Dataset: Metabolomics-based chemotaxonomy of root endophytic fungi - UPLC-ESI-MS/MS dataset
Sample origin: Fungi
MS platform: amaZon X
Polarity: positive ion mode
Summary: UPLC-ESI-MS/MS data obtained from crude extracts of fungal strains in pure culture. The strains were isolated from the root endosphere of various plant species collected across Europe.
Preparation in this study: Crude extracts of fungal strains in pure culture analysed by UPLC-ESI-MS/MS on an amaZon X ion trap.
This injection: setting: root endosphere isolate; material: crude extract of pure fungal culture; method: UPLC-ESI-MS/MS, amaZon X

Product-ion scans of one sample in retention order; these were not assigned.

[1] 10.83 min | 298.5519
mz <- c(158.9284, 159.8662, 183.0743, 227.1122, 260.2684, 261.1594, 278.1939, 279.1794, 280.2048, 282.3056)
intensity <- c(109, 49, 410, 47, 67, 158, 263, 999, 99, 57)

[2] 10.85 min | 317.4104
mz <- c(149.0842, 195.1588, 219.0410, 239.2455, 273.9597, 277.0846, 285.7093, 298.3212, 299.1478, 300.3304)
intensity <- c(399, 398, 403, 360, 491, 327, 356, 443, 999, 401)

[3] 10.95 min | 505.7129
mz <- c(192.9315, 299.1214, 300.1545, 349.0915, 350.0797, 351.0571, 381.1245, 421.1701, 489.1512, 490.1783)
intensity <- c(101, 592, 82, 999, 162, 114, 159, 99, 99, 54)

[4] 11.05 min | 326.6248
mz <- c(184.1999, 186.2006, 187.2037, 307.2607)
intensity <- c(45, 999, 188, 101)

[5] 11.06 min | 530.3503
mz <- c(173.1378, 283.1344, 392.0265, 420.1638, 421.1557, 424.2798, 502.2654, 511.3480, 512.2420, 513.2910)
intensity <- c(286, 345, 222, 999, 346, 317, 330, 217, 575, 311)

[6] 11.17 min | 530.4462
mz <- c(173.0638, 283.1484, 402.1805, 403.1897, 419.1831, 420.1828, 421.1837, 511.3956, 512.2262, 513.2123)
intensity <- c(219, 466, 412, 173, 147, 999, 188, 265, 369, 232)

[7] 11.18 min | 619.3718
mz <- c(499.3356, 500.3394, 501.3211, 539.3033, 585.3893)
intensity <- c(999, 259, 46, 150, 32)

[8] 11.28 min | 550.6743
mz <- c(171.0775, 236.0548, 237.0488, 294.1203, 377.2824, 448.2647, 504.5076, 531.1832, 533.2491, 534.1680)
intensity <- c(63, 999, 175, 217, 61, 75, 67, 52, 244, 95)

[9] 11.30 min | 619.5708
mz <- c(303.0237, 376.0821, 499.3549, 500.3190, 501.4150, 539.3025, 575.0240, 600.2479, 601.3455, 603.3378)
intensity <- c(144, 62, 999, 236, 59, 87, 187, 101, 111, 86)

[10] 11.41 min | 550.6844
mz <- c(236.1032, 258.1984, 395.2489, 415.2020, 438.2986, 465.1703, 531.2615, 532.2500, 533.1865, 534.2169)
intensity <- c(353, 230, 70, 94, 95, 95, 175, 155, 999, 378)

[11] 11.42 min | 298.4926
mz <- c(195.0722, 243.1943, 245.2947, 251.0681, 261.1504, 263.0385, 263.2924, 271.8685, 279.2035, 280.1166)
intensity <- c(263, 417, 432, 384, 378, 195, 387, 212, 999, 257)

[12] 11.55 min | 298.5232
mz <- c(157.0217, 173.1576, 210.0841, 239.0735, 251.1139, 255.1902, 261.1107, 278.1521, 279.1523, 281.0766)
intensity <- c(388, 201, 281, 369, 317, 401, 440, 268, 550, 999)

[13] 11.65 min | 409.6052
mz <- c(213.0791, 265.1505, 267.1340, 268.1339, 295.1693, 309.1702, 310.2500, 321.1907, 322.2307, 391.2991)
intensity <- c(356, 111, 999, 151, 180, 523, 137, 341, 142, 307)

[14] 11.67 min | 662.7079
mz <- c(218.1550, 336.1427, 337.1516, 354.1762, 449.2711, 450.3157, 543.4355, 549.2734, 550.2479, 645.3350)
intensity <- c(128, 999, 116, 113, 283, 71, 57, 991, 156, 86)

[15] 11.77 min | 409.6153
mz <- c(213.1394, 267.1410, 268.1927, 269.1752, 309.2033, 321.1968, 351.2160, 390.2136, 391.2157, 392.1608)
intensity <- c(270, 999, 583, 196, 339, 234, 209, 186, 874, 176)

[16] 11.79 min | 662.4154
mz <- c(277.1870, 293.2679, 336.1087, 367.2264, 368.2381, 385.1809, 543.3364, 549.2565, 643.3378, 644.4420)
intensity <- c(338, 354, 207, 999, 372, 268, 323, 249, 995, 315)

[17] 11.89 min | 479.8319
mz <- c(353.1797, 355.1605, 356.1978, 371.2491, 373.1161, 433.3801, 460.2248, 461.3209, 462.2890, 463.2197)
intensity <- c(96, 999, 71, 199, 49, 49, 78, 274, 259, 272)

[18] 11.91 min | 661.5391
mz <- c(332.1422, 336.1696, 367.1887, 543.3599, 549.2585, 616.3552, 642.2692, 643.3606, 644.3504, 659.4138)
intensity <- c(315, 547, 452, 999, 390, 251, 633, 940, 674, 688)

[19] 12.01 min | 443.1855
mz <- c(205.1161, 299.1723, 385.2269, 395.2104, 405.2308, 407.1786, 423.2540, 424.2803, 425.3557, 426.2325)
intensity <- c(124, 123, 118, 125, 190, 160, 999, 492, 509, 115)

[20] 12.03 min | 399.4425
mz <- c(189.1782, 214.9990, 231.1196, 311.2719, 339.0535, 353.2098, 369.1853, 379.0496, 380.1631, 381.2922)
intensity <- c(211, 419, 219, 339, 333, 212, 206, 366, 512, 999)

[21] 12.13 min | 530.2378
mz <- c(281.2039, 282.1995, 295.1691, 323.2240, 324.1694, 422.2541, 511.2227, 512.2623, 513.2335, 514.2363)
intensity <- c(827, 132, 165, 999, 267, 120, 938, 920, 459, 110)

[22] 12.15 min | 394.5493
mz <- c(251.1266, 269.1776, 271.1752, 293.1718, 307.1944, 311.1918, 318.2579, 325.2038, 336.2368, 377.2870)
intensity <- c(389, 336, 177, 373, 243, 935, 314, 169, 181, 999)

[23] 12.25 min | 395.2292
mz <- c(251.1529, 253.2057, 269.1602, 293.1891, 307.2396, 311.2044, 375.3292, 376.3245, 377.2940, 378.2939)
intensity <- c(298, 120, 269, 392, 121, 999, 261, 114, 987, 165)

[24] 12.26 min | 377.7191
mz <- c(157.0816, 159.1339, 171.0657, 172.0578, 185.0210, 197.1306, 199.1028, 251.1410, 253.1754, 293.1922)
intensity <- c(577, 885, 999, 144, 146, 294, 141, 358, 618, 360)

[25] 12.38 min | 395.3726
mz <- c(251.1863, 269.1390, 293.1425, 297.2303, 307.2031, 311.2038, 337.1970, 375.2611, 376.2968, 377.2520)
intensity <- c(152, 389, 519, 163, 302, 725, 157, 422, 430, 999)

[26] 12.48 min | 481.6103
mz <- c(355.1860, 356.1792, 453.3216)
intensity <- c(999, 251, 292)

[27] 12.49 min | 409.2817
mz <- c(211.0975, 241.0921, 253.1015, 263.0836, 265.1250, 267.1059, 269.1504, 365.2317, 389.2435, 391.2078)
intensity <- c(305, 176, 184, 174, 227, 285, 479, 186, 343, 999)

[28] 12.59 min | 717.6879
mz <- c(315.2935, 317.1943, 333.2087, 335.1797, 337.2091, 425.2548, 689.4466, 699.4166, 700.4440, 701.4644)
intensity <- c(292, 347, 259, 235, 206, 604, 241, 999, 405, 312)

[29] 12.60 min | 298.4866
mz <- c(110.0105, 195.1671, 213.0530, 239.1275, 241.0530, 256.2252, 261.2597, 278.2080, 279.2059, 281.1780)
intensity <- c(394, 568, 545, 384, 282, 411, 999, 302, 928, 306)

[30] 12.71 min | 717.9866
mz <- c(317.1946, 335.1727, 379.2162, 407.2120, 457.2919, 483.2593, 673.4423, 691.4725, 701.4160, 702.3952)
intensity <- c(357, 255, 118, 156, 129, 111, 216, 427, 999, 93)

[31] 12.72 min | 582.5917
mz <- c(302.0150, 375.0487, 537.1920, 563.1819, 563.4794, 564.2030, 564.5308, 565.1123, 565.5204, 566.4755)
intensity <- c(699, 439, 506, 446, 670, 999, 855, 594, 430, 597)

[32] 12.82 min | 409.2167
mz <- c(229.1303, 267.0555, 281.0946, 283.0795, 285.1663, 321.1852, 339.1708, 389.2008, 391.2336, 392.2114)
intensity <- c(824, 228, 317, 282, 234, 232, 496, 358, 999, 265)

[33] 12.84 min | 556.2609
mz <- c(298.2484, 299.2932, 300.2640, 536.4513, 537.4774, 538.4536, 539.4811)
intensity <- c(999, 167, 99, 171, 88, 39, 46)

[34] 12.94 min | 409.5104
mz <- c(249.1647, 265.1279, 267.1616, 283.1602, 284.1295, 285.1549, 321.1765, 365.2452, 391.2607, 392.2588)
intensity <- c(226, 226, 659, 265, 853, 597, 232, 416, 999, 292)

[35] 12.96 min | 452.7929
mz <- c(172.2008, 184.1983, 310.3058, 311.3839, 312.3473, 313.3455)
intensity <- c(84, 35, 112, 30, 999, 192)

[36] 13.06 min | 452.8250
mz <- c(295.0887, 309.1233, 310.3551, 312.3621, 313.3698, 325.1346, 411.1580, 413.1916, 432.3782, 432.8628)
intensity <- c(169, 505, 173, 999, 230, 331, 549, 416, 150, 155)

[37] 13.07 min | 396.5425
mz <- c(278.2918, 293.2070, 320.3018, 321.2341, 336.2578, 338.3266, 362.2679, 377.3127, 378.2488, 380.3135)
intensity <- c(373, 407, 999, 344, 420, 643, 406, 556, 421, 357)

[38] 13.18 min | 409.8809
mz <- c(125.1552, 191.0848, 213.1086, 215.0984, 249.0984, 265.1412, 267.1434, 321.2112, 391.2510, 393.2880)
intensity <- c(170, 181, 122, 120, 211, 278, 357, 144, 311, 999)

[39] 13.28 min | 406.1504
mz <- c(201.0719, 225.0886, 253.1375, 254.1416, 255.1199, 265.1360, 268.1921, 281.1280, 283.1256, 365.2208)
intensity <- c(161, 229, 132, 149, 523, 188, 540, 269, 769, 999)

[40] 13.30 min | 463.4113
mz <- c(317.2669, 355.1989, 356.1749, 405.3352, 419.2723, 430.0569, 444.2766, 445.2430, 446.2703, 447.3385)
intensity <- c(110, 999, 223, 69, 139, 80, 105, 775, 323, 178)

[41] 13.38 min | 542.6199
mz <- c(161.0782, 178.0556, 208.0349, 245.1659, 246.1280, 248.0174, 249.0215, 261.1993, 263.1694, 280.1112)
intensity <- c(779, 295, 221, 429, 150, 999, 159, 152, 782, 169)

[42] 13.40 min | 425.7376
mz <- c(255.1322, 283.1629, 285.1592, 299.1777, 379.2637, 381.2698, 397.3070, 407.2707, 408.1826, 409.2880)
intensity <- c(408, 498, 161, 192, 384, 233, 259, 999, 188, 246)

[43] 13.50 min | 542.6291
mz <- c(161.0520, 178.0253, 248.0163, 263.2535, 499.2538, 523.4147, 524.0842, 524.3143, 525.0847, 525.3048)
intensity <- c(392, 484, 445, 999, 251, 472, 326, 355, 378, 413)

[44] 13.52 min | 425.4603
mz <- c(253.0970, 255.1951, 283.1492, 301.1797, 337.2174, 379.2612, 406.2676, 407.2915, 408.2988, 409.2596)
intensity <- c(186, 169, 360, 213, 198, 222, 580, 865, 999, 176)

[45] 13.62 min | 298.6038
mz <- c(126.1156, 159.1643, 189.1468, 211.0532, 213.0218, 238.0845, 241.1599, 254.2714, 258.7719, 279.0917)
intensity <- c(398, 675, 293, 296, 510, 247, 999, 279, 642, 289)

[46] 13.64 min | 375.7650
mz <- c(157.0452, 209.1153, 223.1315, 235.1106, 249.1275, 250.0863, 251.1254, 252.1226, 277.1503, 305.1765)
intensity <- c(106, 148, 142, 162, 999, 332, 621, 178, 218, 133)

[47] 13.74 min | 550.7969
mz <- c(282.2250, 294.2620, 295.2557, 296.2815, 297.2634, 300.2706, 532.4487)
intensity <- c(66, 999, 323, 78, 30, 235, 93)

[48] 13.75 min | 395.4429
mz <- c(251.1561, 269.1583, 271.1634, 293.1537, 307.2018, 311.1933, 312.1862, 325.2301, 377.3042, 378.3089)
intensity <- c(280, 412, 144, 292, 248, 999, 207, 151, 930, 257)

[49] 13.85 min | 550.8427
mz <- c(280.2266, 282.2843, 294.2744, 295.2523, 296.2977, 297.2961, 298.2820, 300.2834, 532.3768, 533.2517)
intensity <- c(76, 68, 999, 241, 437, 79, 99, 293, 117, 85)

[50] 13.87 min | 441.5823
mz <- c(149.1604, 173.0916, 175.0948, 189.1523, 234.1343, 236.1041, 273.2285, 285.0690, 317.1680, 423.2766)
intensity <- c(506, 570, 455, 402, 441, 573, 514, 394, 401, 999)

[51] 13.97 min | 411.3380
mz <- c(161.0673, 251.1749, 269.1166, 285.1346, 287.1810, 323.2157, 341.1884, 353.2657, 393.2542, 394.2315)
intensity <- c(248, 270, 428, 705, 999, 235, 511, 284, 534, 252)

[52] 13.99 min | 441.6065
mz <- c(198.0415, 199.0476, 216.0385, 217.1701, 235.1042, 242.2139, 385.3250, 412.2657, 423.3944, 424.2341)
intensity <- c(999, 314, 306, 315, 308, 488, 219, 236, 517, 305)

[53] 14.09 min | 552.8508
mz <- c(282.2930, 296.3174, 297.3081, 300.2464, 534.5300, 535.5266)
intensity <- c(70, 999, 163, 202, 75, 50)

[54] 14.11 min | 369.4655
mz <- c(213.1512, 227.1811, 229.1332, 269.2412, 270.1824, 271.2655, 309.1973, 313.1955, 323.2201, 351.2350)
intensity <- c(387, 390, 338, 460, 406, 283, 330, 319, 999, 747)

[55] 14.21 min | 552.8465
mz <- c(282.2844, 296.2877, 297.2935, 298.2606, 300.2893, 477.3527, 534.4957, 535.3220)
intensity <- c(68, 999, 202, 36, 176, 41, 99, 47)

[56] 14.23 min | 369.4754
mz <- c(201.1757, 227.1545, 229.1371, 269.2293, 270.1829, 273.1668, 309.2638, 323.2337, 324.3167, 351.2029)
intensity <- c(195, 315, 424, 421, 294, 165, 233, 999, 410, 505)

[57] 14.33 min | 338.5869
mz <- c(135.1563, 149.1632, 163.1369, 177.1844, 191.2084, 282.2970, 303.3125, 304.2993, 321.2743, 322.2784)
intensity <- c(114, 121, 78, 79, 85, 58, 999, 246, 953, 215)

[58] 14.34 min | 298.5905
mz <- c(111.1470, 149.0529, 150.1156, 180.0840, 227.1751, 241.1415, 261.2220, 267.9904, 270.8210, 279.3344)
intensity <- c(268, 357, 328, 243, 701, 999, 312, 233, 309, 249)

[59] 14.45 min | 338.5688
mz <- c(135.1302, 149.1418, 163.1733, 191.1585, 240.1936, 247.2751, 303.2804, 304.2787, 321.2867, 322.2686)
intensity <- c(100, 104, 91, 109, 63, 66, 723, 240, 999, 206)

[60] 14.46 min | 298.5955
mz <- c(169.0846, 177.0845, 213.1155, 227.2406, 253.0219, 255.2083, 257.1472, 262.3031, 279.2407, 289.3386)
intensity <- c(280, 608, 344, 378, 999, 500, 359, 418, 525, 324)

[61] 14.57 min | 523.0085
mz <- c(270.3093, 298.3453, 299.3241, 322.1644, 351.1994, 439.1956, 465.3407, 477.2883, 478.3614, 503.2907)
intensity <- c(787, 999, 263, 164, 157, 140, 247, 249, 136, 101)

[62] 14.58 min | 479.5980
mz <- c(197.0791, 198.1416, 242.1394, 307.0955, 349.1398, 433.2894, 460.2472, 461.2619, 462.3264, 463.1721)
intensity <- c(999, 205, 207, 72, 64, 75, 86, 175, 76, 107)

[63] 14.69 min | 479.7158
mz <- c(197.0836, 198.0518, 239.0480, 315.2093, 321.2321, 349.1098, 394.1467, 460.3709, 461.3185, 463.3325)
intensity <- c(999, 181, 229, 126, 127, 178, 112, 213, 298, 130)

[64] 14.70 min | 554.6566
mz <- c(282.2096, 298.2944, 299.3323, 300.2620, 310.2732, 313.1414, 371.1866, 536.3988, 536.5878, 537.5488)
intensity <- c(93, 999, 235, 266, 80, 59, 50, 160, 63, 95)

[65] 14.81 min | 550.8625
mz <- c(296.2886, 298.3501, 491.4000, 533.3260, 535.3802)
intensity <- c(78, 999, 58, 44, 128)

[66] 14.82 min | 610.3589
mz <- c(268.9547, 269.9561, 270.9377, 284.9494, 285.9751, 355.0148, 356.0068, 357.0165)
intensity <- c(132, 69, 62, 81, 48, 999, 246, 99)

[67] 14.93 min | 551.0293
mz <- c(280.2638, 296.3454, 298.3328, 299.2748, 326.2972, 506.4701, 533.1654, 534.3755, 535.2700, 535.4695)
intensity <- c(171, 91, 999, 150, 68, 56, 130, 82, 119, 56)

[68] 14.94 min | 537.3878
mz <- c(197.0478, 213.0718, 253.1062, 255.1142, 256.0876, 331.0713, 491.3707, 502.5582, 520.5638)
intensity <- c(107, 103, 40, 999, 153, 34, 78, 71, 97)

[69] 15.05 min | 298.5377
mz <- c(163.1777, 196.9908, 212.2406, 213.0529, 214.2404, 253.8031, 254.1841, 270.1784, 279.9979, 280.1818)
intensity <- c(377, 548, 329, 659, 999, 406, 184, 296, 828, 930)

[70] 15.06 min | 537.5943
mz <- c(197.0698, 213.0921, 255.1374, 256.1243, 401.3325, 479.4006, 497.2179, 518.4756, 519.4604, 520.4180)
intensity <- c(80, 58, 999, 70, 63, 47, 133, 388, 83, 113)

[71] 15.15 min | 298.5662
mz <- c(130.1129, 141.1783, 186.0533, 211.0532, 234.9908, 236.1495, 252.2081, 252.8343, 255.1236, 280.0840)
intensity <- c(421, 428, 912, 799, 838, 872, 482, 819, 423, 999)

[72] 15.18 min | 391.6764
mz <- c(149.0308, 173.0680, 265.1374, 266.0959, 267.1178, 321.2264, 331.0311, 332.9988, 373.3056, 375.2575)
intensity <- c(533, 493, 976, 809, 999, 433, 430, 257, 311, 301)

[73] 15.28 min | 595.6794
mz <- c(213.1081, 255.1465, 256.1823, 271.0949, 313.1661, 314.1555)
intensity <- c(57, 276, 42, 214, 999, 162)

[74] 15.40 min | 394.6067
mz <- c(134.0846, 135.1741, 282.1841, 308.2700, 322.2464, 323.2256, 324.2190)
intensity <- c(999, 75, 103, 49, 276, 403, 100)

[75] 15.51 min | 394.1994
mz <- c(199.1134, 211.1417, 267.1613, 268.1287, 269.1382, 270.1450, 283.1617, 291.1645, 323.1987, 335.2355)
intensity <- c(86, 93, 213, 999, 404, 60, 53, 57, 73, 201)

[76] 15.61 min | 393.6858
mz <- c(134.1441, 199.0824, 211.1031, 251.1608, 267.1451, 268.1234, 269.1226, 270.1672, 323.2115, 335.2236)
intensity <- c(114, 61, 71, 57, 139, 999, 369, 55, 75, 111)

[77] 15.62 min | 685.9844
mz <- c(423.8658, 515.3066, 555.1469, 597.2750, 599.2814, 607.8655, 611.3400, 613.5228, 666.3372, 683.6179)
intensity <- c(559, 472, 588, 559, 999, 513, 475, 609, 492, 554)

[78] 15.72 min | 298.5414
mz <- c(199.0532, 223.0791, 224.9595, 229.9598, 255.2201, 268.1157, 270.0214, 270.2523, 278.1157, 281.3030)
intensity <- c(372, 157, 855, 404, 467, 559, 234, 759, 457, 999)

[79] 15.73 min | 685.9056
mz <- c(244.9280, 429.2452, 515.3476, 599.2510, 601.2515, 613.4707, 679.4311, 680.6864, 681.5439, 683.3433)
intensity <- c(658, 837, 859, 626, 543, 628, 617, 799, 632, 999)

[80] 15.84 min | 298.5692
mz <- c(103.0844, 268.3008, 270.3336)
intensity <- c(999, 578, 879)

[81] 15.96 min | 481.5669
mz <- c(325.2005, 355.1823, 356.1507)
intensity <- c(165, 999, 263)

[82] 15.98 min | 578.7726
mz <- c(264.2674, 280.2238, 281.2020, 298.2780, 310.2563, 324.2809, 326.2711, 327.2649, 560.3621, 562.5035)
intensity <- c(145, 678, 201, 118, 121, 653, 715, 129, 162, 999)

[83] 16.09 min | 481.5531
mz <- c(227.0722, 239.0843, 283.0958, 325.1679, 355.1949, 356.2077, 399.1878, 435.3499, 464.3831, 465.2997)
intensity <- c(83, 102, 314, 250, 999, 112, 176, 170, 76, 486)

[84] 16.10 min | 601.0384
mz <- c(317.1579, 318.2058, 319.2097, 332.2722, 349.1907, 350.1896, 599.2383)
intensity <- c(94, 141, 126, 31, 85, 39, 999)

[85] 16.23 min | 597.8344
mz <- c(255.1886, 313.1735, 314.0805, 317.1997, 318.1728, 429.2960, 511.1154, 551.3158, 552.2122, 555.2457)
intensity <- c(92, 266, 97, 999, 292, 205, 160, 89, 100, 101)

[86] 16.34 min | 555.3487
mz <- c(298.2695, 327.1819, 371.1821, 461.3226, 519.3843, 520.4018, 536.4576, 537.4570, 539.3302, 553.4000)
intensity <- c(101, 124, 132, 244, 999, 343, 540, 228, 132, 122)

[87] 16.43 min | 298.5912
mz <- c(157.0212, 186.1164, 219.1150, 228.2746, 242.1783, 252.7393, 253.3027, 268.2898, 282.3340)
intensity <- c(407, 512, 599, 717, 499, 156, 390, 999, 449)

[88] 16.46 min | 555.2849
mz <- c(299.2505, 310.2631, 327.1641, 371.2321, 519.3591, 536.4470, 537.3253, 539.2940, 550.5843, 551.4088)
intensity <- c(291, 348, 500, 379, 648, 999, 621, 334, 327, 353)

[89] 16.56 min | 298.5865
mz <- c(114.1149, 180.1155, 216.1776, 252.7743, 268.2089, 270.2719, 279.2679)
intensity <- c(146, 286, 142, 999, 346, 492, 871)

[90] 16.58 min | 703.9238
mz <- c(263.0285, 264.0275, 285.9907, 349.0582, 419.1273, 420.1090, 569.3285, 570.3488, 605.7406, 685.3193)
intensity <- c(165, 49, 49, 60, 610, 85, 999, 362, 51, 87)

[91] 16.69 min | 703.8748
mz <- c(350.2191, 419.1323, 477.2549, 503.2136, 569.3016, 569.4882, 577.2458, 645.4350, 687.3059, 702.2955)
intensity <- c(384, 963, 410, 477, 999, 346, 505, 379, 381, 386)

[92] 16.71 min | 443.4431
mz <- c(261.0564, 308.8523, 323.2201, 385.2168, 386.2898, 398.2749, 399.2149, 425.3520, 427.1806, 441.3014)
intensity <- c(990, 469, 406, 999, 567, 434, 737, 586, 478, 577)

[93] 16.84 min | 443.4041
mz <- c(261.1530, 271.0265, 311.1823, 383.2227, 385.2758, 397.2429, 399.3307, 424.3938, 425.3429, 427.2935)
intensity <- c(999, 496, 380, 398, 916, 360, 584, 378, 341, 372)

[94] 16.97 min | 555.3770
mz <- c(327.2188, 371.2134, 511.1674, 536.3621, 536.5538, 537.2153, 537.4538, 538.4283, 539.3168, 553.1695)
intensity <- c(498, 784, 351, 999, 391, 676, 577, 468, 612, 354)

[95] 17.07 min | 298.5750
mz <- c(158.0833, 205.1157, 206.8325, 214.0219, 237.0546, 240.9892, 252.7715, 256.9240, 257.2719, 280.2408)
intensity <- c(456, 741, 274, 999, 517, 349, 290, 160, 393, 554)

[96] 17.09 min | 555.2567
mz <- c(297.2216, 298.2943, 327.1837, 371.2225, 511.2234, 536.4973, 537.3605, 538.4437, 539.3658, 551.3214)
intensity <- c(347, 319, 600, 408, 360, 999, 739, 359, 269, 214)

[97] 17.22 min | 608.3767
mz <- c(354.2324, 355.0028, 461.2978, 467.2357, 481.1412, 580.2697, 581.3127, 590.4202, 606.3472, 606.5903)
intensity <- c(243, 312, 215, 237, 197, 999, 366, 461, 723, 192)

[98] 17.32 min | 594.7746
mz <- c(264.2543, 296.2697, 324.2923, 338.2923, 339.3495, 342.2935, 343.2441, 575.5333, 576.4805, 577.3761)
intensity <- c(408, 289, 282, 999, 151, 423, 190, 157, 322, 132)

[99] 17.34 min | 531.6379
mz <- c(250.1953, 280.2542, 282.3250, 502.4842, 512.4692, 513.4188, 514.5068, 515.4968)
intensity <- c(45, 66, 58, 76, 368, 118, 999, 357)

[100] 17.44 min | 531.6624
mz <- c(250.2292, 280.2649, 282.2849, 502.4836, 512.4200, 513.4512, 514.4897, 515.4808)
intensity <- c(33, 81, 57, 81, 306, 146, 999, 486)
